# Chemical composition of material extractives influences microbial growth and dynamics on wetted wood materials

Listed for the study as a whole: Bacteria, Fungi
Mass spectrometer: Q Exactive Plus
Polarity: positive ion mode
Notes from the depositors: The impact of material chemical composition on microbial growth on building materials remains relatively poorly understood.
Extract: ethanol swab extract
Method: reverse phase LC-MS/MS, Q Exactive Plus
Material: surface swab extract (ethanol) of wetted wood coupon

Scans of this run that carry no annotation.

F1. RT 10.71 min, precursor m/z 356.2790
major [above 25% of base peak]:
161.096 249.185 177.091 176.119
moderate [5-25%]:
118.077 159.081 250.189 175.113
minor [below 5%]:
133.101 162.100 123.044 133.064 275.335 279.065 107.085 81.070 75.026 107.049

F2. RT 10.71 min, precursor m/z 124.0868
major [above 25% of base peak]:
124.087
moderate [5-25%]:
111.021
minor [below 5%]:
107.085 81.070 63.940 112.132 84.073

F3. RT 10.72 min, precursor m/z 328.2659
major [above 25% of base peak]:
75.026 147.080
moderate [5-25%]:
121.028 107.049 286.219 133.065 117.073 93.037 98.984 123.044 304.229
minor [below 5%]:
148.084 89.042 265.051 121.065 191.106 134.068 242.229

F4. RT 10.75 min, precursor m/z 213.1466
major [above 25% of base peak]:
131.930 213.146
moderate [5-25%]:
172.170 130.933 139.003 81.070 89.059 95.086 184.100 113.060 136.075 66.036 126.964 82.977

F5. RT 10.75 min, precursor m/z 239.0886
major [above 25% of base peak]:
105.033 163.075 107.049 59.049
moderate [5-25%]:
239.089 197.060
minor [below 5%]:
91.054 149.061 95.085 103.075 69.070 78.054 76.949

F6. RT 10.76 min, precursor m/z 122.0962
major [above 25% of base peak]:
122.096 70.013
moderate [5-25%]:
61.007 79.018 56.965 95.049
minor [below 5%]:
81.070 79.054 105.033 103.956 95.085 62.929 77.039 94.064 77.020 85.987 107.073

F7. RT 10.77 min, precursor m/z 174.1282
major [above 25% of base peak]:
174.128
moderate [5-25%]:
132.081 118.068
minor [below 5%]:
133.064

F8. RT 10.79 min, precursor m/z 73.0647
major [above 25% of base peak]:
73.065
moderate [5-25%]:
70.972 53.855

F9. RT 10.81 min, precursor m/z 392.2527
major [above 25% of base peak]:
149.023
moderate [5-25%]:
75.026 150.026
minor [below 5%]:
118.032 57.070 308.196 286.222 192.855 362.066 117.073 159.964 111.077 94.880 70.996

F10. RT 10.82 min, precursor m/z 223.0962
major [above 25% of base peak]:
149.023 141.958 113.964
moderate [5-25%]:
137.964 97.969 140.961 177.055 182.962 96.972 159.946 150.026 138.972
minor [below 5%]:
155.975 72.937 112.967 141.935 200.972 156.983

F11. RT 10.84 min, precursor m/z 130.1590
major [above 25% of base peak]:
113.964
moderate [5-25%]:
112.967 77.999 87.004 127.979 130.159 89.060
minor [below 5%]:
72.937 111.968 68.993 75.026 82.996 84.081

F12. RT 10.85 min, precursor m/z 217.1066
major [above 25% of base peak]:
155.070 173.081 217.106 111.044
moderate [5-25%]:
83.049 101.060 69.070 199.097 156.074
minor [below 5%]:
135.926 89.059 55.054 111.117 127.075 213.207

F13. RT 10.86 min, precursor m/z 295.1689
major [above 25% of base peak]:
157.050 235.075 207.080 121.065 133.065 115.039 171.138 187.112
moderate [5-25%]:
107.049 221.117 129.018 263.070 158.053 236.078 147.080 149.023 161.096 208.084

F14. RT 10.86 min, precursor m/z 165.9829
major [above 25% of base peak]:
73.065 142.967 124.956 59.049
moderate [5-25%]:
125.964 84.960 137.060 149.024 121.925 112.933 84.938 111.021

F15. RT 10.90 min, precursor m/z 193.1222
major [above 25% of base peak]:
121.065 175.112 147.080
moderate [5-25%]:
59.049 133.065 111.968 176.115 161.060 160.088
minor [below 5%]:
151.980 119.049 161.932 186.992 162.893 105.070

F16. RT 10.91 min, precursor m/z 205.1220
major [above 25% of base peak]:
149.023 107.049 147.080 99.081
moderate [5-25%]:
113.963
minor [below 5%]:
57.070 151.923 98.961 102.010 87.044 80.091 76.930

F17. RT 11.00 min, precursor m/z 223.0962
major [above 25% of base peak]:
149.023 141.958
moderate [5-25%]:
113.964 137.964 97.969 140.962 182.962 177.055 138.972 159.946
minor [below 5%]:
150.027 156.982 155.975 73.065 96.972

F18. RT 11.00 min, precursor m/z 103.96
major [above 25% of base peak]:
60.044 60.081 95.049 62.990

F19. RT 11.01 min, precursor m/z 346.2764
major [above 25% of base peak]:
75.026 286.219
moderate [5-25%]:
304.230 117.073 287.222 93.037
minor [below 5%]:
242.230 230.212 89.042 76.026 305.233

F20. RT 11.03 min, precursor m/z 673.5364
major [above 25% of base peak]:
75.026 117.073
moderate [5-25%]:
286.219 304.231 328.265
minor [below 5%]:
93.037 575.334 287.221

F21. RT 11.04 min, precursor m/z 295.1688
major [above 25% of base peak]:
157.049 121.065 133.065 221.117 107.049 161.095 187.111 171.138
moderate [5-25%]:
115.039 147.080 129.018 158.053 203.106 135.080 57.070 204.111
minor [below 5%]:
222.120 175.112

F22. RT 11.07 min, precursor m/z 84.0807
major [above 25% of base peak]:
84.080 56.050 80.071

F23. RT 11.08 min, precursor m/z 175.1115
major [above 25% of base peak]:
175.112 120.081
moderate [5-25%]:
73.065 160.088 132.081 89.060
minor [below 5%]:
114.153

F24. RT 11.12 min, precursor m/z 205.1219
major [above 25% of base peak]:
107.049 149.023 147.080 99.080
moderate [5-25%]:
57.070
minor [below 5%]:
87.044 91.054 93.908 150.027 113.964 70.978

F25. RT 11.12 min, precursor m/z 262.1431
major [above 25% of base peak]:
262.143
moderate [5-25%]:
161.096 75.026 191.034 221.116
minor [below 5%]:
207.902 58.000

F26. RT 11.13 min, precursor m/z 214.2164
major [above 25% of base peak]:
214.217 131.930
moderate [5-25%]:
95.085
minor [below 5%]:
71.085

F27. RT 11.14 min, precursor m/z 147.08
major [above 25% of base peak]:
105.954 123.964 147.080
moderate [5-25%]:
64.927 107.049 91.054 133.960
minor [below 5%]:
100.076 137.980 106.957

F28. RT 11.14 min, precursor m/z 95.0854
major [above 25% of base peak]:
95.085 67.054 53.997 54.021 56.924

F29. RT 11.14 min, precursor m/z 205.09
major [above 25% of base peak]:
149.023 147.080 107.049 99.080
moderate [5-25%]:
57.070
minor [below 5%]:
113.964 118.945 57.028

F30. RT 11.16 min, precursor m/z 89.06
major [above 25% of base peak]:
72.044 70.065 72.081

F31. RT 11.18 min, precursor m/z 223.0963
major [above 25% of base peak]:
149.023
moderate [5-25%]:
113.964 137.964 141.958 177.054 182.962 140.962 97.969 138.972 159.946 150.027
minor [below 5%]:
96.972 155.975 73.065 156.983 200.973

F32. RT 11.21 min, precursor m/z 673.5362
major [above 25% of base peak]:
75.026 117.073
moderate [5-25%]:
286.219 93.037 328.267 304.231

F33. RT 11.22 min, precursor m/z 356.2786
major [above 25% of base peak]:
161.096 249.184 177.091 176.120
moderate [5-25%]:
118.078 107.049 250.187 108.052
minor [below 5%]:
159.080

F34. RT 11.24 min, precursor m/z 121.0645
major [above 25% of base peak]:
121.065
moderate [5-25%]:
93.070 91.054 103.956 62.929 80.057 75.084 106.047 64.066 64.084

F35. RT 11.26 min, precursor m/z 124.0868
major [above 25% of base peak]:
124.087
moderate [5-25%]:
111.020
minor [below 5%]:
83.060 96.044 114.121 55.052

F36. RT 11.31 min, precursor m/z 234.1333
major [above 25% of base peak]:
217.107 173.081 155.070
moderate [5-25%]:
111.044 101.060 83.049
minor [below 5%]:
79.932 101.932

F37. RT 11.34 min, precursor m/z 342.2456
major [above 25% of base peak]:
301.140 75.026
moderate [5-25%]:
163.075 117.073 105.033
minor [below 5%]:
107.051 104.876

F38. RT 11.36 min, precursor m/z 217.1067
major [above 25% of base peak]:
155.070 217.105 173.081 111.044
moderate [5-25%]:
83.049 69.070 101.060 55.054
minor [below 5%]:
199.097 135.927 199.023 85.021 99.051

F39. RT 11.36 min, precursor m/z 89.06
major [above 25% of base peak]:
72.044 70.065
moderate [5-25%]:
72.081

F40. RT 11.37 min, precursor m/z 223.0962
major [above 25% of base peak]:
149.023
moderate [5-25%]:
137.964 141.958 113.963 182.961 138.972 177.055 159.946 155.975 140.962
minor [below 5%]:
150.027 156.982 200.973 73.065 112.967 96.972

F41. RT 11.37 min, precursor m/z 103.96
major [above 25% of base peak]:
60.081 95.049 88.902

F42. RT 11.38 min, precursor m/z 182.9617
major [above 25% of base peak]:
167.100 143.063 75.026 69.045
moderate [5-25%]:
169.079 103.956
minor [below 5%]:
168.102 99.969 117.979

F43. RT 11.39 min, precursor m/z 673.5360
major [above 25% of base peak]:
75.026 117.073
moderate [5-25%]:
286.219 304.229 328.265 93.036
minor [below 5%]:
89.042

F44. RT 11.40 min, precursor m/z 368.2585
major [above 25% of base peak]:
368.258 327.078
moderate [5-25%]:
186.222 142.015 172.927 52.938

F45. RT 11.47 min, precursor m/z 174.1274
major [above 25% of base peak]:
174.128
moderate [5-25%]:
132.080 52.942

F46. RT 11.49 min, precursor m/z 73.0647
major [above 25% of base peak]:
73.065
moderate [5-25%]:
70.823 68.560 67.283 51.813 68.345

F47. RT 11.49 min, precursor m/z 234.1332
major [above 25% of base peak]:
217.106 173.080 155.070
moderate [5-25%]:
111.044 100.112 199.096 85.886 146.959 137.057

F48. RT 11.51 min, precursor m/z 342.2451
major [above 25% of base peak]:
75.026 301.142
moderate [5-25%]:
117.073 163.076 95.085 93.037 147.096 82.866

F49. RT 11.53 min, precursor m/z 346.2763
major [above 25% of base peak]:
75.026 286.219
moderate [5-25%]:
304.230 117.073 287.221 93.037 242.230
minor [below 5%]:
230.211 89.042 260.240

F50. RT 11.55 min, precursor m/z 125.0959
major [above 25% of base peak]:
125.097 111.021 68.025 64.028

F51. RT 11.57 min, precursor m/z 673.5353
major [above 25% of base peak]:
75.026 117.073
moderate [5-25%]:
286.219 304.230 328.265 93.036
minor [below 5%]:
89.041 76.025

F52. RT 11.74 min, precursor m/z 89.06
major [above 25% of base peak]:
70.065 72.044 72.081
moderate [5-25%]:
68.019

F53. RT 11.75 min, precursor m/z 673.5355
major [above 25% of base peak]:
75.026 117.073
moderate [5-25%]:
286.219 304.231 328.266 93.037
minor [below 5%]:
89.042 287.222

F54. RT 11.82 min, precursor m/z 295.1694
major [above 25% of base peak]:
157.050 115.039
moderate [5-25%]:
129.018 171.138 158.053 149.132 199.148 69.041

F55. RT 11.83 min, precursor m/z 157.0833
major [above 25% of base peak]:
157.084
moderate [5-25%]:
75.026 115.964
minor [below 5%]:
78.949 123.113 120.127 106.941 73.065

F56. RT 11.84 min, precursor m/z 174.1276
major [above 25% of base peak]:
174.127
moderate [5-25%]:
173.974 173.079 174.076 174.091

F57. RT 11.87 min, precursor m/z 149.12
major [above 25% of base peak]:
73.065 59.049
moderate [5-25%]:
121.028 105.033
minor [below 5%]:
74.068 121.066 95.983

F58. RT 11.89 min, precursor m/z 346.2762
major [above 25% of base peak]:
75.026 286.219
moderate [5-25%]:
304.229 117.073 287.222 93.036 242.229
minor [below 5%]:
230.211 89.041 76.025 305.232

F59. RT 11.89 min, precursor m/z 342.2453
major [above 25% of base peak]:
75.026 301.140
moderate [5-25%]:
117.073 93.036 256.208
minor [below 5%]:
326.259 212.800 288.735 107.991 85.098

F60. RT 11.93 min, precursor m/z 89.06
major [above 25% of base peak]:
72.081 70.065 72.045

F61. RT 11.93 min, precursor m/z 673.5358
major [above 25% of base peak]:
75.026 117.073
moderate [5-25%]:
286.219 304.230 328.266 93.037
minor [below 5%]:
89.042 76.025

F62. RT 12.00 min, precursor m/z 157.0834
major [above 25% of base peak]:
157.083
moderate [5-25%]:
75.026 115.964
minor [below 5%]:
89.872 127.927 63.929

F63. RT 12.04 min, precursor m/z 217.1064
major [above 25% of base peak]:
217.105 155.070 173.081
moderate [5-25%]:
111.044 83.049
minor [below 5%]:
135.927 79.993 101.060 181.158 115.992 52.043

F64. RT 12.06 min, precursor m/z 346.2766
major [above 25% of base peak]:
75.026 286.219 304.230
moderate [5-25%]:
117.073 93.037 287.222
minor [below 5%]:
242.230 230.211 305.233 89.042 76.025

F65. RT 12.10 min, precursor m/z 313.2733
major [above 25% of base peak]:
91.054 107.049 149.023
minor [below 5%]:
150.027 154.121

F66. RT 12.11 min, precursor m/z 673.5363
major [above 25% of base peak]:
75.026 117.073
moderate [5-25%]:
286.219 328.265 304.229 93.037
minor [below 5%]:
89.042

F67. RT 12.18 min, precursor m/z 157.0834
major [above 25% of base peak]:
157.083
minor [below 5%]:
115.964 102.091 64.062

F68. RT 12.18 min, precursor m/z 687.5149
major [above 25% of base peak]:
75.026 117.073
moderate [5-25%]:
286.219
minor [below 5%]:
89.042 223.063 226.181 304.231 300.197 76.025 93.036 183.174 76.029 399.187 236.071 324.840 200.773 162.800 118.878

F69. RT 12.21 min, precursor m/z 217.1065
major [above 25% of base peak]:
217.105 155.070 173.080 111.044
moderate [5-25%]:
83.049 69.070 101.060 108.029
minor [below 5%]:
64.066

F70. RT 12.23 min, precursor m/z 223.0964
major [above 25% of base peak]:
149.023 137.964
moderate [5-25%]:
113.964 141.958 182.962 138.972 159.946 73.064 156.983 155.974
minor [below 5%]:
150.027 141.935 177.958 97.969 180.969 150.994 64.091 85.999

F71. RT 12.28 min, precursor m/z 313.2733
major [above 25% of base peak]:
91.054 107.049 149.023
moderate [5-25%]:
121.065 147.081
minor [below 5%]:
92.058 245.957 251.813 234.254

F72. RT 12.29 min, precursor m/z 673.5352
major [above 25% of base peak]:
75.026 117.073
moderate [5-25%]:
286.219 328.266 304.229 93.037
minor [below 5%]:
89.042 287.223

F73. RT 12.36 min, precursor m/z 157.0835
major [above 25% of base peak]:
157.084
minor [below 5%]:
102.091 144.920 105.872

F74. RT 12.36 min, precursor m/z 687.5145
major [above 25% of base peak]:
75.026 117.073
moderate [5-25%]:
286.220 93.036 328.266
minor [below 5%]:
226.179 183.174 304.230 601.917 664.031 648.328 513.002 372.804 451.464 348.151 73.013 89.041 126.934
